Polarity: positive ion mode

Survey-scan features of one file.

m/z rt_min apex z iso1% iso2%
103.963 18.99 1.0e1 - - -
144.997 19.03 7.1e0 - - -
147.952 19.05 2.4e1 - - -
407.739 19.05 1.3e1 - - -
125.965 19.06 2.1e1 - - -
144.961 19.06 1.9e1 - - -
282.057 19.06 5.1e0 - - -
461.743 19.08 5.1e0 - - -
155.003 19.08 5.0e0 - - -
265.866 19.10 1.2e1 - - -
298.080 19.10 8.1e0 - - -
536.672 19.10 5.1e0 - - -
113.964 19.11 1.4e1 - - -
116.950 19.11 1.1e1 - - -
221.083 19.11 9.1e0 - - -
100.959 19.11 9.1e0 - - -
421.890 19.11 8.1e0 - - -
342.811 19.11 7.1e0 - - -
156.975 19.11 6.1e0 - - -
185.989 19.13 1.1e1 - - -
149.950 19.13 1.0e1 - - -
105.964 19.13 5.1e0 - - -
100.509 19.16 4.1e0 - - -
138.973 19.18 1.2e1 - - -
147.952 19.20 2.4e1 - - -
195.915 19.20 1.3e1 - - -
118.940 19.20 8.1e0 - - -
572.657 19.20 6.1e0 - - -
178.992 19.22 6.1e0 - - -
135.945 19.23 1.7e1 - - -
117.974 19.23 1.6e1 - - -
130.968 19.25 1.4e1 - - -
489.746 19.25 7.1e0 - - -
408.780 19.28 8.1e0 - - -
288.834 19.30 1.1e1 - - -
102.962 19.32 9.1e0 - - -
508.785 19.32 3.0e0 - - -
146.959 19.33 1.5e1 - - -
265.870 19.33 1.1e1 - - -
183.964 19.33 1.0e1 - - -
142.962 19.35 1.2e1 - - -
388.851 19.37 5.1e0 - - -
303.867 19.42 1.1e1 - - -
223.064 19.44 1.4e1 - - -
